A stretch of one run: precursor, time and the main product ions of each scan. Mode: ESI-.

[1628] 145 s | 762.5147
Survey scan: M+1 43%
255.233:13 281.249:19 283.243:5 301.216:7 327.231:24 452.278:4 688.502:5 744.553:85 745.554:9 762.512:100

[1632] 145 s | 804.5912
253.219:8 255.231:8 267.235:4 281.249:7 327.237:8 716.519:87 717.512:9 730.552:100 731.544:9 731.582:8 744.549:7 790.538:35 791.566:4 804.598:10

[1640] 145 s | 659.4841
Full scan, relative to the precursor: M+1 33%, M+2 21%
171.104:46 227.197:15 241.201:15 241.214:15 253.223:46 255.231:31 281.234:15 281.258:15 377.193:15 377.234:15 391.215:15 417.236:31 634.393:46 659.481:100

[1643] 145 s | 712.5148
227.197:3 241.214:3 253.221:41 255.228:4 267.232:20 279.235:18 281.242:7 293.243:4 466.326:6 700.518:12 702.536:100 703.530:6 703.560:6 712.519:42

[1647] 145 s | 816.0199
253.221:5 279.235:3 281.249:6 716.522:7 732.567:4 742.542:100

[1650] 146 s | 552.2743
44.997:8 78.959:8 121.099:8 140.012:8 152.988:8 196.032:8 214.048:8 229.197:15 242.040:8 249.181:15 253.216:23 283.241:49 327.234:100 478.290:15

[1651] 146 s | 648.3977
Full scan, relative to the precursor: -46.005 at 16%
185.105:20 185.118:40 187.089:20 199.169:20 229.195:20 283.246:40 327.234:60 366.125:40 478.287:20 552.274:20 552.346:20 648.396:100

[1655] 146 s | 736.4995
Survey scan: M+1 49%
253.216:8 255.240:8 257.230:3 281.249:31 301.213:28 303.233:47 450.263:4 452.281:6 662.472:5 662.516:4 698.508:4 726.543:61 727.555:6 736.497:100

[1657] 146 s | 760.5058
253.219:8 255.228:8 283.243:7 303.233:43 304.237:5 327.237:28 738.511:100 739.508:15

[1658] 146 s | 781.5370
61.987:8 283.250:11 303.231:11 327.242:40 330.253:8 450.263:8 450.311:8 699.503:8 731.551:13 738.515:52 738.550:24 760.499:100 761.480:11 761.538:11

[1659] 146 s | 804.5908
267.237:6 281.249:8 730.541:100 731.570:7 744.553:5 744.576:6

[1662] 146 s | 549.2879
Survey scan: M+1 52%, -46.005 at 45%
62.967:100 549.289:100

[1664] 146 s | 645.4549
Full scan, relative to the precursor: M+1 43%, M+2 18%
78.959:10 152.996:30 171.107:20 227.197:20 253.214:30 255.235:50 281.244:40 363.192:20 389.208:30 391.223:100 409.235:30 632.331:20 632.391:30 645.462:83

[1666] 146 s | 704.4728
227.204:5 241.221:25 253.221:15 254.221:10 255.237:24 281.249:71 687.478:4 700.526:100 701.523:12

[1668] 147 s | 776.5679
253.216:15 279.230:10 281.253:9 305.246:3 327.239:3 702.539:100 703.523:6 703.560:5 716.537:8 740.518:60 741.539:7 776.560:30

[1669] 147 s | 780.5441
253.210:8 303.233:6 327.231:5 343.225:5 702.539:100 703.530:12 706.552:10 716.522:8 730.526:6 730.571:11 740.525:16 762.492:5 776.529:32 777.563:5

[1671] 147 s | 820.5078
253.216:5 255.231:6 281.246:5 282.251:3 716.522:100 717.523:5 745.558:7 746.552:49 790.542:17

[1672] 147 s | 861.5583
129.056:6 255.231:6 281.251:10 282.246:6 716.522:67 717.527:8 744.546:6 745.539:14 746.548:100 747.562:8 790.550:28 820.555:8 820.584:21 821.562:8

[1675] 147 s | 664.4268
201.109:27 227.208:27 228.205:36 229.201:9 255.235:27 435.268:9 480.299:9 605.338:9 643.400:27 643.414:9 643.439:9 643.464:9 643.496:9 664.419:100

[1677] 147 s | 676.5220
227.199:55 241.212:10 253.212:67 254.224:5 255.231:14 418.273:7 418.290:5 436.283:10 466.338:5 672.495:100 673.465:5 673.498:16 676.517:49

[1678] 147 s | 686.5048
227.197:18 241.208:6 251.201:6 253.216:77 255.226:6 267.239:31 281.242:11 450.269:6 450.305:6 466.332:6 672.448:6 672.484:20 676.524:50 686.505:100

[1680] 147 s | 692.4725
227.204:26 228.207:15 229.212:14 241.216:3 253.216:48 255.235:22 256.228:10 257.237:4 452.269:4 686.491:6 688.429:3 688.488:100 689.495:12

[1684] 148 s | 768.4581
61.989:40 253.221:15 255.235:18 279.230:51 281.249:38 283.265:23 284.268:10 303.231:39 304.240:35 305.248:100 307.265:35 694.514:11 716.523:75 718.536:36

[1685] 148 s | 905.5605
232.048:4 253.216:4 279.228:4 281.253:6 305.243:7 305.260:4 716.530:9 717.527:8 718.525:6 718.566:4 768.542:100 769.543:4 769.571:7

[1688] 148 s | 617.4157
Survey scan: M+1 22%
171.100:67 227.199:67 281.251:33 363.190:67 389.199:33 617.414:100

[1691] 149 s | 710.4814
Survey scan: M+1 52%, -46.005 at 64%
227.199:52 228.204:3 253.223:4 254.215:3 255.230:30 256.244:3 291.238:4 303.233:4 452.287:5 480.323:4 688.480:11 688.535:5 690.505:100 691.503:7

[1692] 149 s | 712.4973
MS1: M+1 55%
227.206:5 251.201:7 253.223:44 255.235:11 267.237:9 277.215:21 279.230:45 293.239:5 662.461:5 690.509:31 691.499:7 710.461:7 710.491:7 712.500:100

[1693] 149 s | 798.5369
253.214:13 277.208:10 279.242:13 281.253:59 309.263:10 309.290:10 317.208:28 480.302:10 662.490:10 690.483:16 712.466:58 712.503:100 716.534:40 780.492:16

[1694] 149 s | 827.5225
95.981:4 281.249:6 283.265:4 712.515:6 716.522:6 742.541:7 742.557:6 745.546:9 753.556:7 798.495:7 798.571:6 798.614:10 799.488:6 827.517:100

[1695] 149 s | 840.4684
79.958:4 94.980:9 255.224:4 279.235:4 742.534:18 745.539:9 753.552:13 754.547:9 758.567:9 766.529:63 767.529:9 798.551:9 827.505:100 828.512:9

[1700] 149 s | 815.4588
61.988:9 227.197:5 253.219:18 255.221:5 277.224:9 279.233:37 281.241:9 452.257:5 662.490:7 712.500:48 713.464:7 714.511:16 741.519:23 742.534:100

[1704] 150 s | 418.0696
61.990:88 74.004:24 74.011:24 118.038:12 175.061:12 189.045:24 192.044:100 277.021:12

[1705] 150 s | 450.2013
61.985:100 78.959:50 169.099:50 171.060:50 192.053:100 196.040:50 253.217:100 287.133:50 291.089:50 362.114:50

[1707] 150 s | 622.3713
171.107:100 255.233:50 287.142:50 366.126:50 452.270:50 606.434:50

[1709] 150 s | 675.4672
199.181:6 227.202:100 228.198:6 241.223:9 255.231:11 452.279:15 662.426:6 662.473:71 662.538:6 663.475:9

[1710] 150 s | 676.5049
125.000:5 195.005:5 213.177:5 227.202:100 241.217:66 242.224:5 254.215:5 255.231:16 448.265:5 452.264:5 452.287:5 466.296:5 662.473:27 676.514:67

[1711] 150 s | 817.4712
59.015:4 227.198:13 241.225:5 255.231:7 281.247:9 676.474:12 676.495:17 676.514:17 716.534:5 742.523:7 742.550:7 743.481:5 743.530:84 744.546:100

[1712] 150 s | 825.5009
253.212:5 281.249:12 676.525:10 742.550:10 743.469:7 743.546:75 744.542:100 751.533:7 817.472:7 817.572:10 818.492:7 818.577:12 818.601:7 825.506:55

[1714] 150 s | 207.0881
59.015:100 65.999:33 135.041:33 163.020:33

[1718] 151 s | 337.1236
59.015:100 164.077:33 165.049:33 189.070:33 226.057:33 227.075:100 255.215:33 255.228:33 297.041:33

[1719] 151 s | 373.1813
59.017:100 74.023:50 241.068:100 263.164:50

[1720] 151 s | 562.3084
143.068:100 165.054:100 478.291:100 562.312:100

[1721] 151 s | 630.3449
270.068:100 303.234:100 556.297:100

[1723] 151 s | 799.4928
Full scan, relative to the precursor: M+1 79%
253.214:54 254.224:5 281.239:5 281.256:5 686.487:49 687.434:5 687.456:8 687.489:8 687.533:13 714.520:8 717.516:11 717.546:11 742.546:5 799.481:100

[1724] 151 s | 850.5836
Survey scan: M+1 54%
61.989:22 255.233:15 295.220:15 295.235:36 686.476:22 686.524:15 714.516:15 717.509:22 758.541:22 776.541:85 799.489:100 799.588:29 799.616:22 800.491:22

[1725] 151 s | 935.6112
204.063:40 255.231:40 714.475:40 715.534:40 716.534:40 717.528:40 758.517:40 758.541:60 776.549:100 799.453:60 799.505:80 850.456:60 850.513:60 851.510:60

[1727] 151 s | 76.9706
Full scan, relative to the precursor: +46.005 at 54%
59.964:75 76.971:100

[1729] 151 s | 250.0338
61.987:100 72.989:15 103.059:45 116.989:30 118.040:15 119.050:15 130.940:30 132.010:30 147.043:45 161.033:30 165.050:15 232.056:15 234.103:15 235.117:15

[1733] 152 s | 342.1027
61.992:100 74.022:50 206.083:50

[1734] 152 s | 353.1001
59.016:100 61.989:50 165.054:50

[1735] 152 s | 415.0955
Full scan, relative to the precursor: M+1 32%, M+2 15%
58.028:17 59.011:17 71.986:17 74.003:52 74.026:17 171.059:35 192.051:100 337.269:17 353.202:17 369.272:17

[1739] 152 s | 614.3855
78.956:11 281.251:100 282.261:11 304.216:11 304.233:11 305.256:11 350.140:11 417.230:22 525.300:11 529.278:22 534.294:11 534.339:22 546.208:11 614.384:78

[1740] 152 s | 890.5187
128.011:10 159.021:10 281.244:21 281.261:10 614.367:21 614.401:10 614.429:10 744.542:10 808.501:10 816.516:10 816.556:21 816.584:10 816.624:21 890.521:100

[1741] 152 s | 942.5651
141.012:25 156.990:25 165.058:25 816.616:25 860.549:25 882.409:25 890.408:25 890.513:50 890.551:100 890.647:25 942.563:50

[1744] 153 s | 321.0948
46.991:50 74.009:100 171.059:100

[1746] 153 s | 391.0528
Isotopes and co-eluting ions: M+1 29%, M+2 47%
61.988:6 71.991:11 74.006:100 129.058:6 171.058:11 192.051:90 255.237:6 363.091:6

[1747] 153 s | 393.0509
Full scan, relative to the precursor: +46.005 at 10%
59.011:67 167.046:33 171.059:67 171.137:33 192.044:100 193.057:33

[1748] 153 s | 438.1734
61.987:50 170.052:100 192.051:100 271.226:50 338.131:50 353.048:50

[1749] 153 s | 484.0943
74.009:33 128.009:100 192.047:100 343.048:33

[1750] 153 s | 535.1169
174.053:50 179.038:50 192.042:50 192.055:50 201.016:50 281.244:100 282.246:100 309.013:50

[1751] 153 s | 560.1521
152.995:33 192.057:100 196.034:33 226.042:33 281.235:33 282.017:67 282.253:33 283.267:33 335.292:33 478.293:67 560.148:67

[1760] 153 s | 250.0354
61.989:100 103.055:40 116.992:20 119.047:20 147.047:60 206.160:20 235.127:20

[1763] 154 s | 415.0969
59.012:17 74.005:53 171.056:8 174.055:8 192.049:100 193.048:8 280.262:8 281.053:8 337.282:17

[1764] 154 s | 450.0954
61.984:50 61.995:50 117.959:100 169.100:100 192.051:100 253.212:100 253.228:100 260.077:100 287.130:100 287.145:100 337.282:50 362.098:50 362.117:50 381.279:50

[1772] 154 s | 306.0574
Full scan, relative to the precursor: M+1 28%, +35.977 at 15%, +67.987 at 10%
61.988:100

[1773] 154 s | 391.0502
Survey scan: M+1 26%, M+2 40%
61.984:9 71.992:9 74.005:35 171.056:9 192.049:100 250.005:18 289.091:9

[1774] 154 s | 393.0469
59.013:100 61.985:11 74.008:34 99.007:11 158.057:11 171.052:11 192.049:94

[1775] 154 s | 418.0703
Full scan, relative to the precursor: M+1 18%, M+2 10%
61.992:9 74.008:32 171.063:13 192.047:100 277.021:7 289.098:4

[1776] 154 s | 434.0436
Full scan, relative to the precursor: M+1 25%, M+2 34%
61.988:20 74.009:20 171.059:20 192.046:100 277.030:7 289.096:7

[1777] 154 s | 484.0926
128.011:100 192.047:100

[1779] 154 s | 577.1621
74.006:7 171.063:10 192.049:100 281.249:5 289.100:10 333.096:5

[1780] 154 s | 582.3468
59.012:11 61.988:11 87.008:11 171.056:11 192.047:100 192.061:22 196.033:11 255.231:44 283.248:11 480.315:11 506.765:11 508.284:11 508.316:33 508.341:33

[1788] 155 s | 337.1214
46.998:29 74.005:58 171.058:29 192.034:15 192.047:100

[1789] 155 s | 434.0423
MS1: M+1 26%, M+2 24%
61.987:67 74.004:33 98.028:33 130.084:33 174.055:33 192.049:100 196.040:33

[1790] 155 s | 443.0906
59.011:50 74.006:100 192.046:100 300.076:50 397.028:50

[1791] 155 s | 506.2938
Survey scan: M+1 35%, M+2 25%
44.997:7 78.958:10 140.014:7 168.046:7 192.051:7 223.032:3 224.029:3 224.063:3 253.217:3 281.249:100 282.244:7 309.265:3 397.006:3 506.297:3

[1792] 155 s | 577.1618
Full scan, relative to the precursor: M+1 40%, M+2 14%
74.008:7 171.063:9 192.051:100 281.246:14 289.081:4 289.103:7 333.083:5

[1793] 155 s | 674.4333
171.104:13 185.115:13 192.049:100 194.045:6 211.125:6 227.202:13 253.205:6 281.251:19 289.108:13 333.099:6 577.308:6

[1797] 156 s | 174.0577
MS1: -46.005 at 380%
92.029:67 107.039:100 134.044:67

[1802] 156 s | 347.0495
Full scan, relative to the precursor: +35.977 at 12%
59.016:50 75.005:50 94.980:100 110.027:50 124.005:50 133.005:50 164.034:50 174.011:50 214.997:50

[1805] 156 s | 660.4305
165.058:8 168.042:8 171.107:64 199.131:8 227.199:8 253.212:15 255.235:8 281.251:100 396.174:15 506.325:15 658.446:8

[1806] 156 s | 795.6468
61.984:17 61.991:35 171.100:52 281.249:69 506.322:35 660.412:86 660.503:52 660.528:35 661.424:35 713.475:35 721.511:35 745.547:86 745.600:35 795.647:100

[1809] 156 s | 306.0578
61.988:100

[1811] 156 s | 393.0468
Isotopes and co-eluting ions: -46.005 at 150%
74.010:100 128.008:33 192.049:100 252.002:33 289.100:33

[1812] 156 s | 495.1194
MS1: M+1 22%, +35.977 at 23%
111.021:100 162.839:25 192.047:50 271.064:100 383.078:25

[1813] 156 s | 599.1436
111.018:25 192.051:100 200.050:25 243.066:50 271.054:25 326.061:25 398.065:50 399.074:25 467.100:50 599.148:50

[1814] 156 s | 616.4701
78.963:18 192.055:18 201.008:18 283.258:18 398.056:18 398.079:37 616.479:100

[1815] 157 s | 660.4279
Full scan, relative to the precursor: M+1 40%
171.102:65 172.103:5 197.132:5 199.131:9 253.216:14 281.246:100 281.275:5 282.246:9 378.163:5 616.392:14 616.440:9 616.461:9 616.489:9 660.430:95

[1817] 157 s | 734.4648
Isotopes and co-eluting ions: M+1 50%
168.046:4 171.105:8 281.244:10 660.427:65 660.517:6 660.539:8 661.449:6 674.439:8 687.537:100 688.476:8 688.495:6 688.521:8 688.554:9 734.462:6

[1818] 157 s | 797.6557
171.104:15 281.237:15 281.260:15 660.412:100 660.438:79 660.513:22 661.417:15 674.421:22 674.439:15 687.544:71 687.573:36 688.561:22 734.515:29 734.553:22

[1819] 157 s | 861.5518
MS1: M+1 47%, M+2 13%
128.011:2 579.281:2 660.401:4 660.423:5 660.463:4 660.510:4 674.410:2 687.500:2 687.533:5 687.559:5 715.511:2 797.507:4 797.642:5 861.551:100

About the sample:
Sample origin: Homo sapiens
MS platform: ABI Sciex 6600 TripleTOF
Genotype: wild type
Strain: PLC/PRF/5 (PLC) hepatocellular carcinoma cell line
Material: Cultured cells
Run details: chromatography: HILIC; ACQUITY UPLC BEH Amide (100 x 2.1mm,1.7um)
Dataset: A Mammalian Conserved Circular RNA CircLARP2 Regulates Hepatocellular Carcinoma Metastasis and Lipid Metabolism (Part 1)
